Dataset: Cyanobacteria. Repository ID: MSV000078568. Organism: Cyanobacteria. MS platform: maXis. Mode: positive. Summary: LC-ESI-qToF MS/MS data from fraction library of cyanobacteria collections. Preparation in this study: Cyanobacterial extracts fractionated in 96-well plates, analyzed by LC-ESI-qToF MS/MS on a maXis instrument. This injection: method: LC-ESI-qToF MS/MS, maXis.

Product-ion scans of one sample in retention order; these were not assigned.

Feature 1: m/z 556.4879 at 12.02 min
m/e | Int.
:-: | :-:
163.070 | 35
214.252 | 40
226.961 | 29
243.246 | 31
258.176 | 28
270.302 | 28
280.967 | 31
346.292 | 28
459.382 | 40
465.547 | 33
485.296 | 33
485.353 | 30
486.243 | 29
491.406 | 100
508.540 | 86
509.537 | 39
511.565 | 29
515.329 | 35
536.580 | 35
553.375 | 56
554.397 | 53
554.867 | 30

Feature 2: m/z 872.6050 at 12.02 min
m/e | Int.
:-: | :-:
158.963 | 14
216.916 | 18
226.948 | 25
265.961 | 13
307.195 | 10
337.172 | 9
355.243 | 13
362.939 | 10
455.292 | 15
461.303 | 15
533.253 | 48
534.256 | 20
588.237 | 10
592.266 | 56
593.273 | 100
594.275 | 49
605.498 | 9
769.530 | 11
869.508 | 11
869.591 | 11
869.649 | 14
870.518 | 10

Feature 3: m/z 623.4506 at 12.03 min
m/e | Int.
:-: | :-:
193.138 | 5
216.929 | 5
270.112 | 5
272.149 | 8
468.365 | 13
469.361 | 13
474.433 | 6
496.336 | 6
520.472 | 5
556.465 | 39
557.470 | 27
558.475 | 7
582.404 | 100
583.404 | 54
584.404 | 62
585.404 | 13
589.502 | 5
620.406 | 8
620.620 | 7
620.925 | 7
621.431 | 20
623.453 | 6

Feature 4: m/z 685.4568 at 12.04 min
m/e | Int.
:-: | :-:
150.126 | 16
248.173 | 13
274.198 | 12
289.175 | 15
329.206 | 22
357.242 | 19
358.239 | 14
359.246 | 16
549.488 | 14
550.483 | 17
557.393 | 11
561.413 | 13
582.417 | 11
615.503 | 21
617.506 | 47
618.512 | 23
639.524 | 13
640.511 | 20
670.312 | 12
682.455 | 13
682.902 | 11
683.430 | 100

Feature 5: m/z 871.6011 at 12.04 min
m/e | Int.
:-: | :-:
217.106 | 7
226.956 | 9
243.957 | 6
244.218 | 6
441.294 | 7
459.215 | 8
533.252 | 31
534.257 | 16
535.250 | 7
556.461 | 7
561.246 | 10
562.474 | 7
574.084 | 7
592.266 | 41
593.273 | 100
594.276 | 14
595.281 | 11
769.562 | 8
867.524 | 7
869.489 | 6
869.649 | 7
869.690 | 12

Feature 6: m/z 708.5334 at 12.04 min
m/e | Int.
:-: | :-:
226.950 | 17
327.215 | 7
347.274 | 8
365.282 | 11
383.134 | 15
439.198 | 12
439.250 | 8
440.207 | 11
495.266 | 100
496.265 | 26
497.276 | 8
551.327 | 33
552.331 | 18
556.473 | 8
557.480 | 8
574.866 | 9
607.391 | 25
608.395 | 12
663.451 | 67
664.453 | 39
704.517 | 16
706.516 | 15

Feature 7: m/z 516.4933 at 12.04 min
m/e | Int.
:-: | :-:
106.951 | 5
152.078 | 11
180.108 | 7
194.129 | 6
194.152 | 4
222.159 | 6
226.957 | 10
260.210 | 5
262.249 | 6
263.974 | 4
278.223 | 23
280.238 | 32
296.233 | 19
324.260 | 10
390.346 | 5
456.427 | 12
474.439 | 100
475.458 | 5
492.461 | 5
498.452 | 6
498.488 | 6
514.428 | 9

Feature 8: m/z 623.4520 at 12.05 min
m/e | Int.
:-: | :-:
226.952 | 6
272.145 | 6
357.901 | 7
438.311 | 8
468.359 | 9
469.358 | 7
479.480 | 6
491.409 | 9
552.492 | 7
555.466 | 6
556.471 | 100
557.472 | 32
582.403 | 84
583.404 | 37
584.402 | 67
585.402 | 21
587.484 | 7
620.437 | 6
620.508 | 9
621.409 | 12
621.479 | 7
621.532 | 7

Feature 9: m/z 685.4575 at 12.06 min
m/e | Int.
:-: | :-:
150.127 | 19
289.176 | 16
358.245 | 17
379.927 | 14
617.503 | 41
618.506 | 15
639.533 | 32
664.448 | 13
683.431 | 100
683.553 | 16

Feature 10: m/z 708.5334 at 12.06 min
m/e | Int.
:-: | :-:
173.080 | 5
226.952 | 6
383.140 | 9
439.203 | 37
440.203 | 17
495.266 | 100
495.347 | 4
496.271 | 55
497.276 | 9
551.328 | 71
552.331 | 27
553.330 | 8
554.336 | 4
556.466 | 5
607.388 | 20
608.395 | 14
663.454 | 76
664.455 | 53
665.454 | 14
666.458 | 6

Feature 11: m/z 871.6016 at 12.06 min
m/e | Int.
:-: | :-:
158.968 | 8
204.102 | 8
209.083 | 8
216.919 | 8
217.116 | 9
226.949 | 11
309.145 | 10
405.843 | 9
492.391 | 8
533.251 | 46
534.259 | 29
535.299 | 9
561.296 | 8
592.266 | 53
593.274 | 100
594.274 | 38
595.283 | 20
619.552 | 10
685.452 | 10
769.558 | 11
771.582 | 9
869.616 | 14

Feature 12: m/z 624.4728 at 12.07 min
m/e | Int.
:-: | :-:
100.116 | 11
230.247 | 11
237.930 | 11
267.015 | 10
290.140 | 10
340.365 | 11
422.895 | 10
468.360 | 19
484.459 | 10
493.557 | 10
522.575 | 17
555.460 | 15
556.467 | 80
557.466 | 43
582.406 | 100
583.406 | 28
584.406 | 46
585.405 | 12
620.959 | 13
621.416 | 15
622.531 | 11
624.477 | 17
